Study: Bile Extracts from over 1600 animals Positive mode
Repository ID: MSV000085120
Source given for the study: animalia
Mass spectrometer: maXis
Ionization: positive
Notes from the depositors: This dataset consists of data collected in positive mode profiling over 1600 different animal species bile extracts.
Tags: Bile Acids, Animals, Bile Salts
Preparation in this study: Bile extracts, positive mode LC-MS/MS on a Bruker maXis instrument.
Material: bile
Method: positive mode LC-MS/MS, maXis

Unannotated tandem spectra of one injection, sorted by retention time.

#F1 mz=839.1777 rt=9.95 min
216.9229 <699>
223.0586 <1091>
224.0529 <611>
225.0412 <602>
226.9557 <1222>
285.0071 <423>
299.0569 <906>
300.0636 <836>
301.0543 <465>
302.0555 <477>
355.0804 <830>
356.0547 <660>
357.0728 <696>
359.0276 <499>
361.0205 <538>
371.0906 <462>
588.5422 <417>
839.1720 <9999>

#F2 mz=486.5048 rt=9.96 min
158.9635 <1332>
213.0121 <475>
214.9848 <398>
216.9256 <840>
248.1984 <420>
309.2388 <425>
483.3673 <370>
486.5007 <9999>

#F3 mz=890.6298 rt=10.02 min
158.9617 <757>
216.9270 <420>
822.4528 <438>
822.4960 <531>
822.6378 <9999>
823.5068 <619>
823.6433 <3991>
824.6542 <2247>
826.6557 <526>

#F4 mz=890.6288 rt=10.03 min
158.9575 <521>
226.9541 <661>
822.4274 <524>
822.6430 <9999>
823.5239 <843>
823.6489 <6005>
824.6445 <1880>
825.6437 <788>

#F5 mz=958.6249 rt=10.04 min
158.9666 <648>
226.9525 <1324>
270.9803 <754>
299.1854 <1070>
382.9266 <408>
822.4917 <989>
822.6392 <9999>
823.6535 <5922>
824.6241 <1728>

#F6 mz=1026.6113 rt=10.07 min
158.9649 <1482>
176.0541 <536>
226.9552 <3435>
246.9321 <583>
357.0672 <677>
408.9502 <591>
467.1000 <1623>
541.1108 <1245>
542.1060 <607>
822.4751 <828>
822.5323 <1553>
822.6381 <9999>
823.6447 <6518>
824.6279 <1339>
844.5892 <1498>
845.6325 <953>

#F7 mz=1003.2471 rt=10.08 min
223.0648 <870>
226.9506 <1394>
285.0102 <795>
299.0606 <1766>
355.0596 <1944>
356.0685 <1620>
357.0614 <1291>
359.0217 <1247>
360.0363 <648>
361.0098 <781>
362.9213 <643>
371.0974 <1110>
373.0896 <879>
374.0744 <630>
431.0832 <1256>
445.1012 <652>
446.1157 <674>
1003.2432 <9999>

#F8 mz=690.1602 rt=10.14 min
167.0546 <708>
168.0543 <446>
225.0478 <483>
239.0948 <883>
240.0964 <661>
241.0947 <619>
355.0680 <437>
356.0720 <467>
357.0643 <625>
359.0297 <820>
360.0269 <1000>
361.0238 <1732>
362.0254 <642>
431.0740 <492>
432.0858 <513>
433.0838 <515>
686.4327 <589>
690.1599 <9999>

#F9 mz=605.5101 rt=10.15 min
158.9639 <574>
200.9550 <742>
265.2662 <452>
318.3282 <497>
605.5110 <9999>

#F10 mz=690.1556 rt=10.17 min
167.0547 <450>
225.0429 <397>
239.0931 <488>
240.0934 <207>
299.0607 <205>
355.0672 <277>
356.0627 <276>
357.0663 <512>
358.0698 <223>
359.0249 <707>
360.0248 <558>
361.0223 <888>
362.0231 <460>
363.0231 <254>
430.0867 <215>
431.0863 <499>
432.0839 <346>
690.1546 <9999>

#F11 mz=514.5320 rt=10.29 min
107.9681 <389>
158.9678 <186>
172.9853 <206>
175.9535 <191>
176.0610 <240>
226.9527 <173>
243.9184 <201>
243.9392 <191>
504.4445 <175>
514.5305 <9999>

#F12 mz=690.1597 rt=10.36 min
158.9590 <1651>
168.0573 <2563>
216.9174 <1561>
225.0217 <1651>
226.9554 <3162>
239.0931 <2862>
241.0995 <2602>
300.0580 <1886>
357.0708 <2626>
358.0657 <2225>
360.0261 <2614>
361.0228 <4058>
362.0161 <2056>
363.0256 <1574>
431.0695 <1561>
433.0873 <1574>
687.4673 <1704>
690.1661 <9999>

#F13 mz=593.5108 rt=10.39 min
107.9667 <742>
121.1033 <654>
135.1183 <583>
158.9579 <774>
226.9406 <934>
288.1617 <590>
593.5120 <9999>

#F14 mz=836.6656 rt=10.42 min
132.9739 <383>
134.0146 <347>
158.9644 <1164>
174.9646 <378>
191.0065 <347>
226.9532 <5639>
244.0136 <388>
268.9667 <352>
294.9345 <600>
362.8883 <580>
362.9323 <926>
430.9078 <833>
484.3215 <357>
833.5847 <347>
833.6578 <373>
834.6918 <673>
836.6550 <9999>

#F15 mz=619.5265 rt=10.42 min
162.9941 <2918>
280.9956 <3562>
292.2262 <3047>
292.9243 <3174>
327.8640 <3004>
331.9572 <3861>
351.9698 <3775>
393.9776 <6434>
413.9688 <3433>
455.9885 <3047>
476.0082 <3217>
477.9891 <5491>
540.0096 <9999>
558.0200 <5491>
586.5685 <3904>
617.4506 <3562>
617.5379 <4678>
617.5690 <7423>

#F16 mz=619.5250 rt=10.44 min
153.1143 <647>
216.9317 <746>
270.9870 <746>
312.9349 <611>
393.9113 <746>
413.9718 <961>
415.9615 <647>
477.9987 <1033>
539.9976 <1842>
557.9961 <799>
617.5459 <1051>
617.5939 <809>
619.5274 <9999>

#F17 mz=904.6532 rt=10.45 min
158.9681 <1011>
225.0343 <478>
226.9520 <4121>
294.9337 <547>
299.0623 <464>
362.9201 <1261>
430.9082 <935>
498.9051 <485>
836.5028 <561>
836.6613 <9999>
837.5347 <672>
837.6691 <4460>
838.5140 <727>
838.6324 <900>
838.6876 <1987>
839.6700 <907>
840.6879 <499>
858.6478 <561>

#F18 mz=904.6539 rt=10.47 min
158.9574 <715>
223.0655 <737>
226.9426 <2348>
299.0585 <802>
355.0695 <1084>
362.9263 <1135>
415.3040 <592>
430.9126 <1091>
498.8985 <614>
611.0026 <759>
835.6839 <607>
836.5198 <947>
836.6631 <9999>
837.6608 <5556>
838.5356 <621>
838.6771 <1250>
839.5255 <1062>
858.6335 <831>

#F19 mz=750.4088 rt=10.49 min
158.9669 <460>
616.5621 <1277>
709.3806 <9999>
710.3894 <3452>
711.2354 <520>
711.2886 <601>
711.3777 <4848>
712.3859 <1487>

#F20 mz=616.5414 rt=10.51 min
226.9565 <5134>
243.9490 <6483>
273.1399 <4000>
613.6454 <9999>
614.6342 <7622>

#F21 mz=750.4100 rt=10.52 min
616.5625 <6987>
617.5702 <2400>
709.2311 <434>
709.3803 <9999>
710.3845 <4428>
711.3820 <4934>
712.3868 <1003>

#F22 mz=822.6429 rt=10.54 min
158.9331 <1700>
158.9632 <9999>
167.0482 <846>
175.0408 <620>
177.0645 <612>
225.0483 <637>
226.9525 <7729>
227.9558 <1112>
233.0630 <814>
239.0971 <2184>
348.9864 <612>
489.0457 <685>
616.4650 <1466>
616.5566 <5820>
617.5685 <4304>
618.5848 <1104>
820.6744 <1338>
822.6521 <3842>

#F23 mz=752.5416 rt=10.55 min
616.5651 <9999>
617.5686 <4028>
618.5739 <1706>
709.3851 <3261>
710.3825 <1760>
711.3831 <2342>
712.3705 <734>

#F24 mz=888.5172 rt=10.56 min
158.9658 <3735>
226.9528 <9999>
294.9378 <1671>
616.4981 <926>
616.5612 <1767>
617.5434 <427>
822.6557 <1050>

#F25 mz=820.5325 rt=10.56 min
141.0792 <448>
158.9355 <1401>
158.9658 <8461>
167.0494 <568>
226.8995 <467>
226.9531 <9999>
239.0939 <738>
264.2657 <423>
355.0778 <814>
418.9957 <429>
616.3444 <663>
616.5621 <7157>
617.5620 <2507>
618.5620 <1244>
668.5985 <612>

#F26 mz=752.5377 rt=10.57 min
616.5620 <9999>
617.5646 <3960>
618.5701 <1008>
709.3791 <1941>
710.3288 <431>
710.3829 <862>
711.3865 <1178>
712.3735 <411>

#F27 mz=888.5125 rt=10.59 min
158.9647 <4233>
226.9505 <9999>
294.9451 <737>
616.5659 <1610>
617.5633 <438>
820.6664 <776>
822.6739 <640>
823.6409 <589>

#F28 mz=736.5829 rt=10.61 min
158.9660 <484>
226.9560 <1700>
668.3737 <428>
668.5983 <9999>
669.4855 <528>
669.5994 <4907>
670.6042 <1570>

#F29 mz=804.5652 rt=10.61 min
158.9753 <527>
226.9521 <901>
227.9570 <413>
294.9335 <451>
298.0253 <403>
668.3465 <432>
668.5966 <9999>
669.5981 <4892>
670.5141 <674>
670.5634 <465>
670.6098 <1030>

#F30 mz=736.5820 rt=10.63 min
226.9539 <1170>
294.9456 <503>
668.4311 <403>
668.4918 <554>
668.5950 <9999>
669.5844 <2793>
670.6027 <845>
691.5079 <403>

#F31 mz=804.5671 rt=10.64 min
158.9593 <1261>
226.9491 <1017>
668.4835 <1027>
668.5924 <9999>
669.4728 <453>
669.6010 <3510>
670.5997 <1042>

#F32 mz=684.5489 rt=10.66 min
167.0552 <1056>
225.0437 <688>
239.0982 <1507>
285.0061 <546>
299.0597 <815>
300.0692 <728>
310.9994 <534>
355.0730 <938>
359.0300 <2042>
360.0291 <981>
429.0866 <827>
430.0833 <641>
616.4302 <720>
616.5649 <9999>
617.4645 <637>
617.5185 <946>
617.5687 <2925>
618.5530 <1266>

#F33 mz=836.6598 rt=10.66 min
107.9622 <514>
158.9637 <611>
226.9513 <2163>
294.9487 <702>
430.9043 <405>
701.4628 <434>
836.6584 <9999>

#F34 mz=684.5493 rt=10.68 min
158.9649 <550>
167.0582 <1100>
168.0609 <661>
225.0488 <878>
226.9539 <873>
239.0885 <1525>
299.0541 <716>
359.0292 <1817>
360.0212 <893>
361.0204 <1520>
418.9986 <732>
429.0835 <1055>
616.4789 <1317>
616.5558 <9999>
617.4433 <611>
617.4745 <641>
617.5675 <3872>
618.5654 <1317>

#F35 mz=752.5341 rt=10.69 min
167.0558 <674>
177.0537 <568>
204.0476 <552>
218.9113 <755>
226.9504 <1055>
280.9812 <576>
332.9695 <633>
616.4915 <2077>
616.5656 <9999>
617.4737 <1185>
617.5640 <4455>
618.5599 <2118>
669.5495 <763>
687.5912 <601>
709.3768 <1655>
710.3254 <641>
710.3802 <1233>
711.3729 <2832>

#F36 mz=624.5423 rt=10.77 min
107.0641 <723>
158.9680 <1540>
200.9536 <594>
216.9217 <1378>
226.9522 <2156>
264.2434 <473>
349.2131 <453>
350.9992 <933>
419.0083 <730>
539.9756 <716>
540.0200 <676>
558.0231 <682>
621.9524 <1351>
622.0256 <9999>
622.9727 <973>
623.0286 <2054>
624.5485 <1682>

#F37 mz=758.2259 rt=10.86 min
167.0577 <3703>
221.0832 <846>
225.0452 <1799>
239.0954 <4326>
240.0943 <1088>
281.0545 <1343>
299.0595 <9999>
300.0618 <2374>
301.0551 <1262>
344.9695 <1080>
355.0718 <2524>
359.0285 <5336>
360.0175 <1108>
361.0234 <842>
415.0366 <2420>
416.0352 <1515>
429.0946 <1784>
503.1087 <740>

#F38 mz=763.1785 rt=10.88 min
167.0561 <1103>
225.0436 <657>
226.0459 <330>
239.0933 <917>
240.0969 <632>
241.0885 <346>
299.0611 <2095>
300.0602 <1179>
301.0596 <1121>
302.0562 <374>
356.0676 <402>
359.0260 <925>
360.0233 <672>
361.0298 <1003>
415.0352 <390>
416.0331 <329>
417.0364 <519>
763.1807 <9999>

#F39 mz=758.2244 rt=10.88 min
149.0444 <891>
167.0558 <3740>
225.0432 <2433>
239.0952 <3967>
240.0966 <890>
281.0520 <1128>
299.0613 <9999>
300.0607 <2340>
301.0579 <1099>
344.9773 <886>
355.0689 <2190>
356.0722 <856>
359.0273 <4802>
360.0303 <1565>
415.0354 <2134>
416.0341 <1025>
429.0891 <1743>
503.1063 <1313>

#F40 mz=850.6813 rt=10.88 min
111.0552 <482>
202.0460 <431>
216.9219 <456>
226.9511 <665>
287.1035 <431>
329.1852 <500>
374.2255 <507>
765.1721 <608>
850.6794 <9999>

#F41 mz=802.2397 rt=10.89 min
149.0471 <1049>
167.0561 <4091>
225.0421 <2610>
226.9516 <998>
239.0952 <2942>
281.0497 <1501>
299.0605 <9999>
300.0589 <2622>
301.0593 <2093>
355.0636 <1926>
356.0708 <1093>
359.0270 <5971>
360.0344 <1744>
361.0241 <1328>
415.0335 <2705>
416.0387 <1421>
429.0764 <1251>
503.1071 <1139>

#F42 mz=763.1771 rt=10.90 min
149.0456 <222>
167.0560 <768>
225.0439 <463>
239.0946 <408>
240.0953 <371>
241.0931 <315>
299.0612 <1238>
300.0606 <630>
301.0592 <699>
355.0682 <296>
357.0631 <252>
359.0303 <625>
360.0307 <491>
361.0258 <615>
416.0334 <212>
417.0343 <306>
431.0818 <225>
763.1770 <9999>

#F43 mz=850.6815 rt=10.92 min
158.9649 <713>
167.0070 <377>
226.9525 <690>
378.9950 <317>
443.2119 <322>
850.6690 <9999>

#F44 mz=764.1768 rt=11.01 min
167.0585 <983>
168.0559 <685>
169.0525 <497>
225.0380 <652>
227.0416 <362>
239.0923 <501>
240.0955 <612>
241.0974 <595>
299.0609 <1300>
300.0634 <1269>
301.0590 <1314>
356.0690 <537>
357.0720 <484>
359.0232 <693>
360.0355 <521>
361.0204 <799>
416.0351 <385>
764.1773 <9999>

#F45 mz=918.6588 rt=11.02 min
158.9606 <667>
200.9416 <608>
216.9029 <690>
218.9306 <541>
226.9493 <1157>
782.5788 <534>
850.5228 <726>
850.6717 <9999>
851.5742 <511>
851.6701 <4128>
852.6285 <1260>
852.6772 <1727>
853.6882 <1267>
915.7674 <519>

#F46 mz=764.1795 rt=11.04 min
167.0567 <1249>
168.0613 <589>
239.0920 <1345>
240.0937 <571>
241.0917 <1090>
299.0585 <1541>
300.0638 <1431>
301.0578 <1665>
356.0695 <492>
358.0675 <486>
359.0327 <441>
360.0237 <687>
361.0201 <1510>
362.0179 <536>
415.0278 <596>
417.0405 <470>
431.0924 <517>
764.1762 <9999>

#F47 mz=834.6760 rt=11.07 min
132.9735 <532>
150.1331 <503>
158.9634 <971>
166.0396 <640>
226.9503 <3503>
362.9269 <792>
430.9206 <576>
690.5250 <489>
763.1519 <698>
765.1497 <792>
765.2100 <547>
834.6798 <9999>

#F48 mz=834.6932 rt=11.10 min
135.0130 <486>
147.1184 <615>
158.9693 <1644>
226.9472 <2008>
362.9361 <686>
669.5897 <636>
680.0847 <500>
765.1357 <486>
765.1702 <657>
834.6910 <9999>

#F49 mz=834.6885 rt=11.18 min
158.9641 <1826>
226.9550 <2223>
236.9998 <499>
294.9322 <573>
308.9565 <465>
338.8087 <386>
399.2121 <408>
498.9149 <431>
834.6816 <9999>

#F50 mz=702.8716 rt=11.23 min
158.9663 <3623>
162.0243 <460>
176.1089 <500>
226.9172 <1072>
226.9519 <9999>
227.9493 <946>
294.9167 <959>
294.9437 <1146>
315.9643 <473>
362.9325 <1006>
430.9260 <646>

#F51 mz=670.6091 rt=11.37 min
226.9520 <425>
244.0661 <222>
302.0660 <252>
535.0572 <242>
668.5858 <392>
670.6044 <9999>

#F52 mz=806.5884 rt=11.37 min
670.5175 <1239>
670.6099 <9999>
671.6049 <4516>
672.6111 <1344>
674.6152 <415>

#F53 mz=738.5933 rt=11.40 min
670.4643 <410>
670.6044 <9999>
671.6080 <5556>
672.6136 <1202>

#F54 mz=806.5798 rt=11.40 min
670.4702 <505>
670.6074 <9999>
671.4916 <604>
671.6088 <5678>
672.6190 <1644>

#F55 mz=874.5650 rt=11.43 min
158.9622 <8930>
226.9503 <9999>
227.9596 <762>
261.1325 <473>
340.1527 <473>
670.4144 <565>
670.5499 <1976>
670.5995 <5771>
671.5255 <1024>
671.6121 <1609>
672.5928 <597>

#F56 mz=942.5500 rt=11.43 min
158.9617 <3574>
226.9507 <9999>
227.9483 <552>
294.9257 <1049>
670.6023 <2876>
671.6061 <626>

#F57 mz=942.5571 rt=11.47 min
158.9644 <2959>
226.9523 <9999>
227.9602 <421>
294.9077 <566>
294.9463 <979>
670.6016 <1926>
671.5781 <412>
674.6124 <430>

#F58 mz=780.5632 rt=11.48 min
644.3987 <419>
644.4536 <589>
644.5927 <9999>
645.4838 <536>
645.5938 <4030>
646.6006 <1216>

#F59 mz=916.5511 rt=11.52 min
158.9635 <4387>
160.9926 <533>
219.1681 <495>
226.9488 <9999>
294.9427 <1295>
309.0543 <972>
456.2426 <432>
644.4499 <666>
644.5440 <648>
644.5929 <2710>
645.5575 <495>
645.6048 <997>
667.6016 <438>
851.6871 <864>

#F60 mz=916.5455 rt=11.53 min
158.9621 <3349>
226.9518 <9999>
227.9457 <598>
294.9351 <941>
644.5968 <1734>
850.6722 <772>
851.6017 <440>
